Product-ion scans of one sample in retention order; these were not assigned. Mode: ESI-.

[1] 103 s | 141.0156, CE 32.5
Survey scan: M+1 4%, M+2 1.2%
(59.0124,100)

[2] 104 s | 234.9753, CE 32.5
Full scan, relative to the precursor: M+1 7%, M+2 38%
(59.0124,100),
(131.9713,2),
(148.9382,3),
(207.9519,6)

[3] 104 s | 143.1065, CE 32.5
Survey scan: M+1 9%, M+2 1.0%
(59.0123,3),
(59.9013,1),
(61.9013,1),
(62.9490,1),
(71.0489,1),
(83.0484,1),
(85.0028,15),
(97.0644,1),
(99.0802,5),
(115.9194,3),
(125.0596,2),
(143.1065,100)

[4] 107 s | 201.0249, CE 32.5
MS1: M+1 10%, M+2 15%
(59.0123,100),
(157.0346,8),
(159.0136,4),
(201.0247,16)

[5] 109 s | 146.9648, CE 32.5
(61.9869,100)

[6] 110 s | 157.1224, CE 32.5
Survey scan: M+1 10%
(57.0330,3),
(59.0124,20),
(81.0443,2),
(85.0642,4),
(93.9207,2),
(98.9377,6),
(113.0957,5),
(113.9249,18),
(114.9330,2),
(139.0752,4),
(157.1222,100)

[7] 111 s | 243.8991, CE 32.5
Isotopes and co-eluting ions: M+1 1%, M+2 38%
(61.9869,100),
(92.0975,2),
(92.1030,2),
(115.9197,3),
(151.9119,2),
(197.9057,36),
(243.8994,17)

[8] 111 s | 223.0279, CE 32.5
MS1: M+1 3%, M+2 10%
(59.0124,7),
(61.9868,10),
(92.1003,5),
(177.1077,5),
(223.0280,100)

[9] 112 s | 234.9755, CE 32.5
(59.0123,100),
(131.9711,3),
(148.9376,3),
(175.9626,3),
(207.9518,7),
(234.9750,3)

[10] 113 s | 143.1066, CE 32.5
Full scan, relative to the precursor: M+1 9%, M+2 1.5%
(59.0123,4),
(71.0486,2),
(83.0489,2),
(85.0029,14),
(97.0641,1),
(99.0799,4),
(115.9193,5),
(125.0594,2),
(143.1066,100)

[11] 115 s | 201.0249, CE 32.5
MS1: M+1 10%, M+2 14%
(59.0124,100),
(157.0345,8),
(159.0141,2),
(201.0248,14)

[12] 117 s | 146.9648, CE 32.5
(61.9868,100)

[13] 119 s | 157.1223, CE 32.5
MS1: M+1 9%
(59.0124,22),
(77.0802,2),
(81.0447,3),
(85.0640,2),
(92.0480,2),
(97.0645,3),
(98.9375,6),
(113.0955,6),
(113.9247,21),
(114.9330,4),
(139.0742,2),
(157.1222,100)

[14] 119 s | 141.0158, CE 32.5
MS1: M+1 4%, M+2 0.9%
(59.0123,100)

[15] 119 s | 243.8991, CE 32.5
(61.9868,100),
(115.9192,5),
(151.9120,4),
(169.9944,2),
(197.9056,32),
(243.8988,17)

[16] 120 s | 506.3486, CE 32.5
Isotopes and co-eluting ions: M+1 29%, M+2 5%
(73.0279,21),
(107.9109,20),
(112.8808,20),
(200.8493,23),
(220.1468,100),
(231.1757,35),
(283.1009,27),
(402.8672,23),
(499.2237,22)

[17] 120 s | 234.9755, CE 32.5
(59.0124,100),
(148.9380,2),
(207.9515,6)

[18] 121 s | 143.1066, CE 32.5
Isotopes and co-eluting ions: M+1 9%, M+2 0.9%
(59.0123,4),
(71.0487,2),
(83.0486,2),
(85.0029,13),
(92.1012,2),
(99.0799,4),
(99.9241,2),
(100.9319,1),
(115.9191,8),
(125.0592,2),
(143.1065,100)

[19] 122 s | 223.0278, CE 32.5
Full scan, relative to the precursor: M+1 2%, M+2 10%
(61.9868,6),
(92.1012,5),
(93.0630,4),
(223.0278,100)

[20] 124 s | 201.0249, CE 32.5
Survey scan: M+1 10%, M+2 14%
(59.0123,100),
(99.9244,3),
(157.0345,6),
(159.0141,2),
(201.0248,14)

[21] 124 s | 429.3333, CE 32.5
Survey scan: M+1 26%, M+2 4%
(59.0124,100),
(102.0546,78),
(109.0641,11)

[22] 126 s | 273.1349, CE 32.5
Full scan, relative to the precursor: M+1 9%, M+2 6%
(66.0621,2),
(67.0367,2),
(74.9892,4),
(78.0002,2),
(85.1039,2),
(92.1021,3),
(203.0558,56),
(257.0815,2),
(257.1031,67),
(273.1345,100)

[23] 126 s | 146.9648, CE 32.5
(61.9869,100)

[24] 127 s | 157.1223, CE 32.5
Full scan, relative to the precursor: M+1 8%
(57.0331,2),
(59.0123,28),
(98.9378,7),
(113.0959,5),
(113.9249,29),
(114.9326,4),
(131.0568,2),
(135.1485,2),
(155.0619,3),
(157.1223,100)

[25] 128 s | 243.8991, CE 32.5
(61.9869,100),
(115.9194,3),
(151.9126,3),
(197.9055,30),
(243.8988,14)

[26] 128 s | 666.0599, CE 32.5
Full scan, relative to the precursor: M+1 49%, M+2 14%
(119.1478,13),
(171.0767,11),
(206.8385,11),
(375.2414,9),
(408.9116,11),
(446.0518,10),
(666.0596,100)

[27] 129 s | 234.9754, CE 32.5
(59.0124,100),
(148.9379,2),
(175.9614,2),
(207.9519,6)

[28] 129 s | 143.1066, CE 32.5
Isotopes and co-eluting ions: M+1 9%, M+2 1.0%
(57.0331,2),
(59.0122,5),
(61.0165,2),
(71.0487,2),
(83.0489,2),
(85.0029,18),
(97.0642,3),
(99.0800,5),
(99.9242,2),
(115.9194,10),
(125.0592,3),
(143.1064,100)

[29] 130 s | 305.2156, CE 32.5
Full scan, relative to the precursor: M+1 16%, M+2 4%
(79.9559,38),
(219.0868,12),
(267.9284,6),
(289.1670,10),
(305.2167,100)

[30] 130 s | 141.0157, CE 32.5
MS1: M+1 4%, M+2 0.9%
(59.0124,100)

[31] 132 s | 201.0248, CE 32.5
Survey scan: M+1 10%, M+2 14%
(59.0123,100),
(99.9245,5),
(157.0349,8),
(159.0139,3),
(201.0247,15)

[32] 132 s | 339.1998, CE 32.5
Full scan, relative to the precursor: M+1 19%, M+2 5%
(60.0065,5),
(65.9280,3),
(68.9719,3),
(95.0178,3),
(168.9224,3),
(183.0113,8),
(264.7587,4),
(339.1997,100)

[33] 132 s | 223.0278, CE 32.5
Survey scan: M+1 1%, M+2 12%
(61.9867,6),
(74.9893,9),
(223.0276,100)

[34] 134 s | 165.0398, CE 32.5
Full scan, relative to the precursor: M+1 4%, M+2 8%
(74.9892,8),
(91.0206,4),
(92.1018,3),
(92.9999,4),
(138.0544,2),
(149.0084,100),
(165.0399,18)

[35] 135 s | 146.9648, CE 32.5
(61.9869,100)

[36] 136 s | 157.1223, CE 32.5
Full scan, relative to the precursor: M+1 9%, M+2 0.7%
(59.0123,19),
(69.0741,2),
(92.1012,4),
(98.9377,11),
(113.0957,5),
(113.9248,32),
(114.9327,5),
(139.0750,2),
(141.1715,2),
(150.9976,2),
(157.1222,100)

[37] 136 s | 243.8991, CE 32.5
(61.9869,100),
(100.9325,3),
(115.9193,6),
(135.9391,2),
(142.0333,2),
(145.1911,2),
(151.9130,3),
(162.8922,2),
(197.9058,33),
(243.8994,15)

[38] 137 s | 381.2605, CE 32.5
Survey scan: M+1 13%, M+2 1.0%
(50.4730,4),
(50.6087,4),
(78.9575,100),
(81.8677,4),
(97.3626,6),
(107.5080,5),
(119.3004,5),
(135.3656,5),
(150.7202,5),
(282.6677,6),
(381.2634,13)

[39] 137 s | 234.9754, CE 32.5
(59.0124,100),
(131.9710,4),
(148.9380,3),
(175.9612,2),
(207.9515,7)

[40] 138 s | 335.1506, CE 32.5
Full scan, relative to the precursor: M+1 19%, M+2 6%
(53.9616,2),
(137.9262,3),
(185.8023,3),
(257.1033,100),
(257.1302,4),
(289.2856,3),
(312.7092,3),
(328.8919,3),
(335.1495,22)

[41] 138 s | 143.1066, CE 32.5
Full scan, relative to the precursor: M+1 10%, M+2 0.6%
(57.0332,2),
(59.0124,4),
(71.0486,2),
(85.0028,12),
(99.0801,5),
(99.9240,2),
(115.9194,9),
(125.0595,3),
(143.1066,100)

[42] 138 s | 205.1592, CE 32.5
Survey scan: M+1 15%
(189.1275,1),
(205.1591,100)

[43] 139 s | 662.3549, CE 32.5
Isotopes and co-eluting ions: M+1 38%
(61.9869,100),
(92.0991,7),
(92.1041,4),
(174.1651,3),
(204.7648,4)

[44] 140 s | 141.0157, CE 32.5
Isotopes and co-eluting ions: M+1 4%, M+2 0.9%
(59.0124,100)

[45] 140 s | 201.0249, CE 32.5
(59.0124,100),
(99.9242,6),
(157.0347,8),
(159.0132,5),
(201.0247,16)

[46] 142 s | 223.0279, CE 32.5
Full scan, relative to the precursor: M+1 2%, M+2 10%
(53.9049,4),
(59.0121,6),
(61.9869,10),
(74.9892,7),
(92.1000,10),
(149.0079,5),
(223.0279,100)

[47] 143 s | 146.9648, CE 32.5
(61.9868,100)

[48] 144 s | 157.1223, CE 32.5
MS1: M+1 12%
(57.0329,2),
(59.0123,17),
(64.9647,2),
(98.9378,5),
(113.0957,6),
(113.9248,32),
(114.9326,5),
(134.9205,2),
(157.1223,100)

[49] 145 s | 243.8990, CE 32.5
(61.9869,100),
(92.1005,5),
(115.9194,6),
(123.8614,2),
(151.9124,3),
(197.9058,29),
(243.8990,16)

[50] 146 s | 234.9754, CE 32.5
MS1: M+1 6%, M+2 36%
(59.0123,100),
(92.1024,3),
(131.9715,2),
(148.9376,4),
(207.9516,5)

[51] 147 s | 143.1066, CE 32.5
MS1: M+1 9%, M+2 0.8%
(50.9989,1),
(57.0331,2),
(59.0124,4),
(61.0164,3),
(71.0488,2),
(85.0028,17),
(92.1002,4),
(97.0643,3),
(99.0801,5),
(99.9245,3),
(109.9627,2),
(115.9191,9),
(125.0591,3),
(143.1065,100)

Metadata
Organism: Homo sapiens
Mass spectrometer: Thermo Q Exactive Orbitrap
This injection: method: lipidomics, negative mode; extract: MeOH:MeCN:H2O (5:3:2); material: cultured CD34+-derived reticulocytes
Title: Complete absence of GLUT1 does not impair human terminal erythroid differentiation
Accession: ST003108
